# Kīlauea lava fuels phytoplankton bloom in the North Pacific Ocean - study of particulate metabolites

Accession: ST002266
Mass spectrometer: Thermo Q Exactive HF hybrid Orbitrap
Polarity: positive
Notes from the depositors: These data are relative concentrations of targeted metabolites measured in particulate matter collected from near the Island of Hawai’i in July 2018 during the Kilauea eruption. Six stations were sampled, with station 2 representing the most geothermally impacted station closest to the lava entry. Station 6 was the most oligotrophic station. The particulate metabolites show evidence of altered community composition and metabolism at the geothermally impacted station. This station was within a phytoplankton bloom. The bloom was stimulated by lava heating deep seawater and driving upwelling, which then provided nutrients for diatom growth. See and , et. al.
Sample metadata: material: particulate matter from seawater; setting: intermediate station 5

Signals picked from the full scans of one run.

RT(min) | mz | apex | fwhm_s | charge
3.58 | 135.0441 | 5.2e4 | 18 | -
3.58 | 265.1911 | 4.7e4 | 3 | -
3.58 | 222.6028 | 4.3e4 | 2 | -
3.58 | 329.0397 | 3.3e4 | 36 | -
3.59 | 273.1672 | 3.8e4 | 9 | -
3.60 | 124.0413 | 2.5e5 | 7 | -
3.61 | 157.0860 | 5.9e4 | 14 | -
3.62 | 254.0699 | 3.3e4 | 3 | -
3.63 | 432.2806 | 2.5e5 | 4 | 1
3.63 | 111.5221 | 5.0e4 | 5 | -
3.64 | 171.1014 | 3.7e4 | 2 | -
3.64 | 120.0238 | 7.7e5 | 3 | 1
3.68 | 222.6036 | 4.6e4 | 15 | -
3.69 | 273.1155 | 5.3e4 | 4 | -
3.69 | 111.0206 | 4.3e5 | 6 | -
3.71 | 251.2118 | 3.8e4 | 3 | -
3.71 | 111.5221 | 4.2e4 | 4 | -
3.72 | 433.0295 | 1.0e5 | 41 | -
3.72 | 446.2598 | 4.8e4 | 3 | -
3.74 | 94.5461 | 1.3e5 | 7 | -
3.74 | 217.1070 | 5.5e5 | 4 | 1
3.74 | 239.0890 | 1.9e5 | 4 | 1
3.74 | 173.0808 | 1.4e5 | 4 | -
3.74 | 234.1336 | 1.3e5 | 4 | -
3.74 | 262.1649 | 1.1e5 | 4 | -
3.75 | 120.0238 | 6.9e5 | 2 | 1
3.75 | 155.0702 | 6.4e4 | 6 | -
3.75 | 171.1015 | 3.4e4 | 11 | -
3.76 | 279.1703 | 6.0e4 | 4 | -
3.77 | 111.5217 | 4.2e4 | 3 | -
3.78 | 222.6055 | 3.6e4 | 3 | -
3.79 | 120.0238 | 6.8e5 | 3 | -
3.80 | 157.0858 | 3.9e4 | 2 | -
3.80 | 111.0205 | 5.3e5 | 10 | -
3.80 | 156.9907 | 2.4e5 | 186 | -
3.81 | 124.0413 | 2.6e5 | 13 | -
3.81 | 94.5464 | 1.5e5 | 7 | -
3.81 | 141.9834 | 6.3e4 | 24 | -
3.81 | 213.2832 | 3.3e4 | 21 | -
3.81 | 111.5221 | 4.8e4 | 3 | -
3.82 | 196.5496 | 3.5e4 | 28 | -
3.84 | 102.1281 | 1.1e5 | 4 | -
3.84 | 120.0238 | 6.5e5 | 4 | -
3.84 | 119.0857 | 3.3e4 | 10 | -
3.85 | 94.5462 | 1.4e5 | 9 | -
3.85 | 158.0029 | 7.5e5 | 35 | -
3.85 | 169.9773 | 5.5e5 | 486 | -
3.86 | 321.1268 | 7.3e4 | 3 | -
3.86 | 214.0637 | 3.6e4 | 16 | -
3.87 | 172.1331 | 3.3e4 | 10 | -
3.88 | 119.0856 | 4.3e4 | 3 | -
3.88 | 214.1152 | 3.7e4 | 11 | -
3.89 | 151.0914 | 2.8e5 | 3 | -
3.89 | 149.0234 | 3.5e5 | 55 | -
3.89 | 329.1496 | 3.3e4 | 3 | -
3.91 | 120.0238 | 6.4e5 | 5 | 1
3.91 | 419.1974 | 8.2e4 | 3 | -
3.92 | 188.5634 | 1.4e5 | 38 | -
3.92 | 148.0726 | 5.1e4 | 4 | -
3.92 | 111.5221 | 3.8e4 | 3 | -
3.93 | 170.1175 | 1.2e5 | 4 | -
3.93 | 146.0600 | 8.5e4 | 3 | -
3.93 | 99.0141 | 6.0e4 | 9 | -
3.93 | 124.0413 | 2.4e5 | 4 | -
3.93 | 188.1280 | 8.5e4 | 3 | -
3.93 | 142.1227 | 6.7e4 | 3 | -
3.93 | 222.6041 | 4.6e4 | 9 | -
3.94 | 233.1859 | 4.6e4 | 4 | -
3.94 | 171.1014 | 3.6e4 | 5 | -
3.95 | 94.5467 | 1.5e5 | 10 | -
3.95 | 111.9847 | 1.2e5 | 322 | -
3.95 | 166.0801 | 4.4e4 | 3 | -
3.96 | 160.0304 | 1.0e5 | 153 | -
3.96 | 127.9669 | 3.4e4 | 90 | -
3.97 | 172.9963 | 3.9e4 | 25 | -
3.97 | 474.1873 | 3.6e4 | 2 | -
3.98 | 118.1229 | 5.3e4 | 2 | -
3.98 | 227.1479 | 5.0e4 | 5 | -
3.98 | 111.5220 | 4.0e4 | 3 | -
3.98 | 167.9820 | 3.9e4 | 109 | -
3.99 | 124.0414 | 2.2e5 | 4 | -
4.00 | 111.0205 | 4.7e5 | 6 | -
4.01 | 99.0141 | 6.0e4 | 12 | -
4.02 | 120.0238 | 6.1e5 | 9 | -
4.02 | 157.0859 | 4.7e4 | 5 | -
4.02 | 111.5221 | 4.5e4 | 3 | -
4.05 | 124.0413 | 2.3e5 | 11 | -
4.05 | 157.0858 | 3.6e4 | 1 | -
4.05 | 111.5379 | 3.8e4 | 4 | -
4.07 | 279.1703 | 7.9e4 | 3 | -
4.07 | 180.5744 | 3.5e4 | 32 | -
4.08 | 94.5462 | 1.4e5 | 13 | -
4.08 | 157.0854 | 4.0e4 | 2 | -
4.10 | 214.1153 | 3.3e4 | 6 | -
4.11 | 111.0206 | 4.9e5 | 6 | -
4.11 | 188.5634 | 1.5e5 | 19 | -
4.13 | 156.9906 | 1.9e5 | 3 | -
4.13 | 200.9913 | 7.3e4 | 229 | -
4.13 | 182.0670 | 5.9e4 | 3 | -
4.14 | 476.3069 | 2.1e5 | 3 | 1
4.14 | 157.0859 | 3.8e4 | 5 | -
4.16 | 279.1704 | 9.6e4 | 4 | -
4.16 | 111.5221 | 4.5e4 | 6 | -
4.16 | 94.5461 | 1.3e5 | 8 | -
4.17 | 111.0206 | 4.4e5 | 1 | -
4.20 | 158.0029 | 7.3e5 | 6 | -
4.21 | 156.9907 | 2.1e5 | 8 | -
4.21 | 157.0859 | 4.0e4 | 3 | -
4.22 | 99.0140 | 4.8e4 | 2 | -
4.22 | 111.5221 | 4.8e4 | 5 | -
4.22 | 490.2859 | 4.2e4 | 3 | -
4.25 | 467.1059 | 6.1e4 | 2 | -
4.26 | 405.1352 | 2.1e5 | 3 | 1
4.26 | 252.0802 | 1.6e5 | 3 | 2
4.26 | 382.1498 | 1.6e5 | 3 | -
4.26 | 382.1563 | 4.0e4 | 2 | -
4.26 | 231.5669 | 6.9e4 | 3 | -
4.27 | 299.1676 | 2.2e5 | 3 | 1
4.27 | 111.5378 | 4.0e4 | 2 | -
4.27 | 210.1064 | 3.7e4 | 3 | -
4.27 | 94.5461 | 1.4e5 | 5 | -
4.28 | 156.9906 | 2.0e5 | 1 | -
4.28 | 157.0858 | 3.7e4 | 2 | -
4.28 | 158.0029 | 7.2e5 | 5 | -
4.28 | 153.0547 | 4.6e4 | 5 | -
4.29 | 111.5222 | 5.4e4 | 3 | -
4.30 | 156.9906 | 1.9e5 | 2 | -
4.30 | 157.0855 | 4.2e4 | 2 | -
4.31 | 329.1417 | 4.0e4 | 2 | -
4.32 | 330.1089 | 4.5e4 | 2 | -
4.32 | 111.5378 | 3.8e4 | 3 | -
4.32 | 171.1014 | 3.3e4 | 5 | -
4.32 | 120.0238 | 5.0e5 | 19 | -
4.33 | 157.0858 | 3.7e4 | 3 | -
4.33 | 311.1237 | 9.2e4 | 4 | 1
4.34 | 317.1781 | 7.0e4 | 4 | -
4.34 | 111.5217 | 3.7e4 | 3 | -
4.35 | 119.0854 | 3.4e4 | 2 | -
4.37 | 111.0205 | 5.0e5 | 3 | -
4.37 | 222.6061 | 3.6e4 | 2 | -
4.37 | 94.5464 | 1.4e5 | 9 | -
4.38 | 156.9906 | 2.0e5 | 5 | -
4.38 | 188.5634 | 1.7e5 | 13 | -
4.39 | 111.5221 | 4.1e4 | 3 | -
4.39 | 157.0857 | 3.8e4 | 3 | -
4.39 | 137.9875 | 3.7e5 | 427 | 1
4.39 | 119.0855 | 3.5e4 | 4 | -
4.41 | 94.5461 | 1.3e5 | 8 | -
4.41 | 102.0420 | 3.3e4 | 6 | -
4.41 | 111.0206 | 4.9e5 | 3 | -
4.41 | 222.6058 | 4.6e4 | 3 | -
4.42 | 121.9664 | 3.5e5 | 94 | -
4.42 | 156.9906 | 2.1e5 | 2 | -
4.42 | 123.9645 | 1.7e5 | 74 | -
4.42 | 214.9005 | 3.3e4 | 15 | -
4.43 | 313.2485 | 3.8e4 | 3 | -
4.44 | 111.5221 | 4.5e4 | 3 | -
4.46 | 158.0029 | 7.7e5 | 9 | -
4.46 | 222.6043 | 5.0e4 | 31 | -
4.46 | 156.9907 | 2.1e5 | 5 | -
4.47 | 111.5380 | 4.6e4 | 9 | -
4.48 | 174.9946 | 1.5e5 | 344 | -
4.48 | 123.0458 | 6.5e4 | 26 | -
4.48 | 176.9916 | 5.1e4 | 173 | -
4.48 | 348.1555 | 4.8e4 | 3 | -
4.48 | 280.1755 | 4.1e4 | 2 | -
4.49 | 99.0141 | 4.6e4 | 6 | -
4.50 | 520.3332 | 1.5e5 | 3 | 1
4.51 | 111.5220 | 3.8e4 | 2 | -
4.51 | 94.5463 | 1.4e5 | 5 | -
4.51 | 276.9334 | 3.3e4 | 68 | -
4.52 | 111.5220 | 4.1e4 | 2 | -
4.52 | 157.0859 | 3.7e4 | 8 | -
4.53 | 99.0135 | 3.4e4 | 3 | -
4.54 | 158.0029 | 7.1e5 | 6 | -
4.54 | 154.0050 | 3.7e4 | 15 | -
4.55 | 232.0829 | 5.3e4 | 3 | -
4.55 | 249.1536 | 4.6e4 | 2 | -
4.56 | 111.0206 | 5.2e5 | 4 | -
4.56 | 456.1628 | 2.0e5 | 3 | 1
4.56 | 111.5216 | 3.8e4 | 2 | -
4.57 | 94.5462 | 1.4e5 | 12 | -
4.58 | 95.0496 | 8.3e5 | 2 | -
4.58 | 111.5219 | 4.2e4 | 3 | -
4.58 | 534.3122 | 4.6e4 | 2 | -
4.59 | 157.0859 | 3.8e4 | 3 | -
4.60 | 183.9885 | 5.7e4 | 13 | -
4.61 | 381.1376 | 1.1e5 | 3 | -
4.61 | 330.2037 | 3.6e4 | 8 | -
4.62 | 170.4693 | 7.4e4 | 57 | -
4.63 | 103.9559 | 2.4e5 | 27 | -
4.63 | 156.9907 | 2.1e5 | 9 | -
4.64 | 102.0423 | 4.1e4 | 8 | -
4.64 | 157.0858 | 3.9e4 | 3 | -
4.65 | 111.5219 | 6.1e4 | 2 | -
4.66 | 120.0238 | 4.0e5 | 9 | -
4.66 | 124.0413 | 2.1e5 | 9 | -
4.67 | 111.0206 | 5.6e5 | 6 | -
4.67 | 157.0852 | 3.3e4 | 4 | -
4.68 | 188.5634 | 1.9e5 | 8 | -
